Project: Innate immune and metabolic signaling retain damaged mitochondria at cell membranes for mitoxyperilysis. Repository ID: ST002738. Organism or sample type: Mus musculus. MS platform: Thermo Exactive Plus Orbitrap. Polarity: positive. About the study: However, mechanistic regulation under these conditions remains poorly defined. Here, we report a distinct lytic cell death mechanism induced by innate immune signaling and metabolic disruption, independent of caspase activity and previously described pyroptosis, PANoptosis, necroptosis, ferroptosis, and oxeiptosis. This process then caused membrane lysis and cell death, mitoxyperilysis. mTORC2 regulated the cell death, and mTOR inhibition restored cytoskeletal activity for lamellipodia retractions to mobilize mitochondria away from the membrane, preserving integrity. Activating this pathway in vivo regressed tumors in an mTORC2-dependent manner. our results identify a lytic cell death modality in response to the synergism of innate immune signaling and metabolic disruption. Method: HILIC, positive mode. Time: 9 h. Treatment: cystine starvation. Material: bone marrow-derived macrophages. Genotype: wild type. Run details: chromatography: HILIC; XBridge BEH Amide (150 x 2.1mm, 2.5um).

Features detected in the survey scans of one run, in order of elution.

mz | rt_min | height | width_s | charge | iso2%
460.2683 | 5.27 | 1.6e6 | 18 | - | -
808.5816 | 5.27 | 1.2e6 | 9 | 1 | -
810.5985 | 5.27 | 8.6e5 | 9 | - | -
137.1072 | 5.27 | 8.5e5 | 36 | - | -
806.5661 | 5.27 | 7.6e5 | 7 | - | -
219.1851 | 5.27 | 7.5e5 | 32 | - | -
206.1648 | 5.27 | 7.5e5 | 34 | - | -
180.1493 | 5.27 | 7.4e5 | 38 | - | -
346.2212 | 5.27 | 4.9e5 | 13 | - | -
279.2534 | 5.27 | 4.7e5 | 22 | - | -
128.1180 | 5.27 | 3.6e5 | 25 | - | -
432.2791 | 5.30 | 2.4e6 | 7 | - | -
360.2369 | 5.30 | 2.2e6 | 20 | 1 | -
782.5656 | 5.30 | 1.6e6 | 9 | 1 | -
784.5821 | 5.30 | 1.5e6 | 11 | - | -
629.5486 | 5.30 | 1.3e6 | 11 | - | -
599.5021 | 5.30 | 1.3e6 | 9 | 1 | -
184.0731 | 5.30 | 9.2e5 | 11 | - | -
724.5249 | 5.30 | 8.9e5 | 11 | 1 | -
254.2219 | 5.30 | 7.3e5 | 32 | - | -
460.3106 | 5.30 | 7.2e5 | 13 | - | -
750.5394 | 5.30 | 7.1e5 | 14 | 1 | -
744.5874 | 5.30 | 6.9e5 | 9 | - | -
601.5180 | 5.30 | 6.8e5 | 11 | - | -
240.0450 | 5.30 | 6.5e5 | 11 | - | -
187.1261 | 5.30 | 5.3e5 | 25 | - | -
780.5494 | 5.30 | 3.9e5 | 9 | - | -
184.1442 | 5.30 | 3.9e5 | 23 | - | -
772.5816 | 5.30 | 3.7e5 | 11 | - | -
86.0599 | 5.30 | 3.7e5 | 80 | - | -
132.0766 | 5.30 | 2.5e5 | 14 | - | -
603.5334 | 5.34 | 2.1e6 | 11 | 1 | -
146.9801 | 5.34 | 2.0e6 | 48 | - | -
746.6034 | 5.34 | 1.2e6 | 11 | 1 | -
746.5675 | 5.34 | 1.1e6 | 14 | 1 | -
718.5718 | 5.34 | 9.4e5 | 14 | 1 | -
488.2996 | 5.34 | 7.3e5 | 21 | 1 | -
756.5498 | 5.34 | 6.3e5 | 11 | 1 | -
129.1021 | 5.34 | 6.0e5 | 9 | - | -
184.1806 | 5.34 | 6.0e5 | 36 | - | -
